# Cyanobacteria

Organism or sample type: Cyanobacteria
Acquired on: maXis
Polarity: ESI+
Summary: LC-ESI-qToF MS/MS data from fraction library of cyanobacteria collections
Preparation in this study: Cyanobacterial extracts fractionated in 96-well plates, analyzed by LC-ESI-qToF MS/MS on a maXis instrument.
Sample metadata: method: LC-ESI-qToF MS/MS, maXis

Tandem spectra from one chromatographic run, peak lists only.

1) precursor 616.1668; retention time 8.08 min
#, m/z, интенсивность
1, 191.100, 349
2, 226.956, 421
3, 233.161, 579
4, 291.242, 389
5, 323.194, 452
6, 338.121, 444
7, 437.342, 413
8, 460.392, 651
9, 486.353, 389
10, 521.413, 357
11, 527.231, 508
12, 606.818, 365
13, 612.919, 468
14, 613.010, 849
15, 613.404, 714
16, 613.458, 1000
17, 613.999, 770
18, 614.459, 460

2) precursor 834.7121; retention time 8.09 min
#, m/z, интенсивность
1, 147.080, 560
2, 163.074, 520
3, 184.072, 450
4, 199.120, 510
5, 220.933, 460
6, 226.948, 670
7, 281.124, 490
8, 388.286, 490
9, 401.212, 430
10, 453.309, 520
11, 464.802, 440
12, 551.261, 470
13, 643.872, 800
14, 650.369, 1000
15, 671.404, 490
16, 688.264, 440
17, 717.448, 430
18, 735.438, 540

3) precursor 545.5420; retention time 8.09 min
#, m/z, интенсивность
1, 153.165, 182
2, 165.169, 141
3, 210.117, 172
4, 237.235, 175
5, 251.122, 141
6, 287.074, 148
7, 346.692, 148
8, 371.368, 165
9, 381.350, 148
10, 403.139, 199
11, 404.279, 155
12, 499.482, 175
13, 507.267, 172
14, 509.182, 145
15, 522.914, 162
16, 542.434, 165
17, 542.476, 148
18, 543.296, 1000

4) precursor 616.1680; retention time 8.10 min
#, m/z, интенсивность
1, 162.016, 571
2, 165.128, 538
3, 222.156, 506
4, 244.090, 506
5, 259.942, 517
6, 263.124, 517
7, 271.176, 506
8, 297.181, 671
9, 333.240, 560
10, 543.497, 571
11, 553.249, 538
12, 587.540, 549
13, 612.409, 791
14, 612.488, 560
15, 613.303, 517
16, 613.479, 1000
17, 614.000, 780
18, 614.455, 549

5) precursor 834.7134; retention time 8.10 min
#, m/z, интенсивность
1, 181.131, 545
2, 216.077, 739
3, 220.930, 545
4, 226.947, 1000
5, 250.083, 580
6, 375.182, 580
7, 376.246, 557
8, 401.245, 659
9, 471.234, 602
10, 525.931, 614
11, 527.163, 761
12, 531.604, 727
13, 606.544, 671
14, 651.372, 568
15, 696.863, 545
16, 717.409, 602
17, 736.431, 648
18, 750.453, 580

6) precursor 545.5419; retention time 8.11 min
#, m/z, интенсивность
1, 121.967, 98
2, 129.053, 103
3, 195.151, 122
4, 255.111, 105
5, 269.037, 148
6, 284.289, 112
7, 289.263, 112
8, 311.256, 107
9, 313.288, 105
10, 331.173, 129
11, 396.025, 131
12, 432.134, 100
13, 477.309, 100
14, 509.996, 117
15, 520.964, 100
16, 537.340, 122
17, 542.152, 119
18, 543.300, 1000

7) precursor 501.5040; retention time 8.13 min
#, m/z, интенсивность
1, 105.066, 385
2, 144.084, 492
3, 226.952, 1000
4, 258.292, 377
5, 266.128, 393
6, 284.216, 443
7, 325.115, 500
8, 339.202, 369
9, 363.926, 377
10, 371.162, 434
11, 400.046, 451
12, 423.392, 459
13, 450.823, 410
14, 463.843, 418
15, 464.722, 377
16, 467.277, 443
17, 472.211, 402
18, 492.287, 410

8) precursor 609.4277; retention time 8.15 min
#, m/z, интенсивность
1, 475.214, 246
2, 476.219, 355
3, 477.226, 279
4, 485.231, 373
5, 503.244, 375
6, 504.247, 278
7, 515.242, 345
8, 521.253, 355
9, 531.237, 507
10, 532.242, 222
11, 549.251, 541
12, 550.257, 1000
13, 551.259, 415
14, 559.233, 851
15, 560.237, 269
16, 577.242, 310
17, 591.259, 718
18, 592.265, 264

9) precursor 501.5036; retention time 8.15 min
#, m/z, интенсивность
1, 109.068, 644
2, 119.086, 506
3, 148.120, 632
4, 179.179, 552
5, 226.957, 494
6, 261.104, 506
7, 283.093, 678
8, 295.277, 575
9, 331.163, 621
10, 354.352, 713
11, 386.195, 563
12, 413.711, 632
13, 431.222, 494
14, 459.460, 736
15, 459.925, 1000
16, 491.417, 506
17, 498.291, 609
18, 498.798, 540

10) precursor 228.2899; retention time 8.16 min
#, m/z, интенсивность
1, 86.076, 472
2, 107.953, 440
3, 118.997, 385
4, 140.918, 450
5, 144.082, 429
6, 149.053, 528
7, 157.859, 483
8, 183.110, 440
9, 197.101, 440
10, 207.931, 450
11, 210.224, 1000
12, 211.935, 429
13, 222.180, 517

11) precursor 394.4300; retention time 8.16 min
#, m/z, интенсивность
1, 109.104, 829
2, 153.027, 876
3, 163.026, 844
4, 266.053, 703
5, 272.045, 688
6, 275.158, 829
7, 315.228, 703
8, 353.302, 969
9, 356.197, 876
10, 358.992, 876
11, 362.670, 907
12, 366.164, 751
13, 368.307, 766
14, 376.670, 751
15, 377.010, 766
16, 377.335, 797
17, 382.682, 797
18, 392.028, 1000

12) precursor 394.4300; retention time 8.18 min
#, m/z, интенсивность
1, 163.156, 759
2, 194.185, 690
3, 224.222, 759
4, 228.118, 931
5, 255.238, 845
6, 261.120, 983
7, 300.945, 707
8, 309.111, 707
9, 356.095, 690
10, 357.787, 742
11, 364.013, 914
12, 369.278, 1000
13, 376.675, 793
14, 377.355, 793
15, 382.684, 690
16, 383.015, 742
17, 383.724, 983
18, 384.922, 810
